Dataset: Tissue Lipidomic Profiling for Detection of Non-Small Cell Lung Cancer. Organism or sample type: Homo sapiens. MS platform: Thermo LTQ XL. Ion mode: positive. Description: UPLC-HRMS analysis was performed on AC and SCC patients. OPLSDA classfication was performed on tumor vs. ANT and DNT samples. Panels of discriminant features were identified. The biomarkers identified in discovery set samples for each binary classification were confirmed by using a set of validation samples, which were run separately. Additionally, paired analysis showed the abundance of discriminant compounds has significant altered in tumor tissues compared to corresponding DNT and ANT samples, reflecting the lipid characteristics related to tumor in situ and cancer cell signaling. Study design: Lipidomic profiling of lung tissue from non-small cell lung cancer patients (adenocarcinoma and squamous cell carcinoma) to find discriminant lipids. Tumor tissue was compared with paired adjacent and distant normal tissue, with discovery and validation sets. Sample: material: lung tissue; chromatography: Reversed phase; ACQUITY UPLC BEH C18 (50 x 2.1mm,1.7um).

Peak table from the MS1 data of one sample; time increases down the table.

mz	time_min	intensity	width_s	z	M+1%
121.121	11.28	1.7e7	21	-	-
826.680	11.28	4.5e6	43	-	-
805.671	11.34	5.0e6	31	-	-
802.624	11.38	8.3e6	24	1	55
825.677	11.42	9.1e6	25	-	-
850.659	11.48	1.1e7	21	1	76
748.614	11.50	5.8e7	24	-	-
758.214	11.50	1.6e7	21	1	62
787.656	11.52	4.8e6	14	-	-
628.532	11.56	4.5e6	30	-	-
749.617	11.58	2.6e7	24	1	26
829.670	11.58	1.5e7	31	1	52
866.654	11.58	5.2e6	24	-	-
665.575	11.66	4.5e6	20	-	-
645.539	11.70	1.8e7	27	1	55
627.528	11.70	9.6e6	20	-	-
782.595	11.70	9.1e6	17	1	51
662.565	11.72	1.9e8	25	1	47
341.302	11.72	2.1e7	23	1	24
824.644	11.72	1.1e7	21	1	46
667.521	11.74	2.9e7	42	1	51
688.580	11.76	8.5e6	18	-	-
775.631	11.80	7.3e6	25	-	-
803.655	11.82	5.0e6	11	-	-
338.338	11.84	2.0e7	69	-	-
612.550	11.86	1.3e7	13	1	44
683.494	11.86	5.5e6	37	-	-
774.627	11.88	1.3e7	32	-	-
704.552	11.88	7.7e6	25	1	53
806.598	11.88	7.5e6	24	-	-
876.675	11.90	1.2e7	26	1	67
617.506	11.90	7.2e6	35	1	62
718.567	11.90	4.5e6	37	-	-
1134.777	12.03	5.8e6	15	1	56
339.342	12.05	6.1e6	77	-	-
730.568	12.15	6.9e7	25	1	47
384.344	12.15	1.1e7	64	-	-
756.583	12.17	7.1e6	33	-	-
826.659	12.17	4.7e6	19	-	-
638.566	12.27	1.4e7	32	-	-
757.587	12.27	5.0e6	15	-	-
643.521	12.31	8.9e6	20	-	-
836.660	12.37	8.2e6	17	1	36
639.569	12.37	7.5e6	20	-	-
835.656	12.43	1.5e7	15	-	-
813.675	12.53	1.0e9	58	1	55
790.622	12.72	1.2e7	35	-	-
816.638	12.84	8.3e6	26	-	-
787.659	12.86	3.6e8	44	1	53
840.693	12.86	1.4e7	38	1	30
791.626	12.90	6.2e6	30	-	-
809.641	13.02	5.9e6	23	-	-
817.641	13.04	5.1e6	44	-	-
839.690	13.09	2.5e7	41	-	-
629.599	13.09	7.4e6	36	-	-
647.451	13.11	1.1e8	27	1	47
620.590	13.13	8.9e6	24	-	-
628.595	13.15	1.5e7	33	-	-
664.579	13.17	6.3e6	23	-	-
621.594	13.19	5.5e6	16	-	-
646.605	13.21	2.6e7	34	1	64
602.580	13.25	5.2e6	36	-	-
810.672	13.35	4.4e7	9	1	55
792.661	13.35	1.1e7	8	1	62
800.606	13.35	8.7e6	15	1	64
759.629	13.35	5.5e6	44	-	-
842.653	13.35	4.5e6	27	-	-
384.343	13.37	8.8e6	13	1	29
799.659	13.37	5.7e6	13	-	-
338.338	13.38	1.7e7	36	1	28
786.591	13.38	1.5e7	28	1	64
774.591	13.38	1.3e7	9	1	54
593.591	13.38	5.3e6	9	-	-
780.580	13.38	4.5e6	30	-	-
815.686	13.40	1.7e8	15	1	44
784.657	13.40	3.0e7	8	1	50
872.627	13.40	1.2e7	10	1	53
662.564	13.40	9.7e6	30	-	-
824.605	13.40	5.8e6	5	-	-
748.612	13.40	4.5e6	23	-	-
766.646	13.42	7.1e6	9	-	-
810.590	13.42	4.9e6	45	-	-
789.667	13.44	5.4e7	54	1	46
846.611	13.44	4.0e7	10	1	50
876.673	13.44	6.2e6	12	-	-
808.611	13.44	4.5e6	12	-	-
827.690	13.46	6.9e7	10	1	54
690.595	13.46	1.2e7	8	1	47
731.569	13.46	4.5e6	30	-	-
801.675	13.52	3.1e8	9	1	52
762.591	13.52	1.1e7	30	-	-
878.688	13.54	2.6e7	8	1	60
833.700	13.54	1.7e7	9	1	54
832.230	13.56	1.3e7	6	1	83
776.644	13.56	9.0e6	9	-	-
634.606	13.56	8.3e6	15	-	-
852.674	13.58	1.3e7	9	1	57
834.628	13.60	9.4e6	6	1	36
831.685	13.62	1.3e7	10	1	47
854.688	13.62	9.9e6	9	1	44
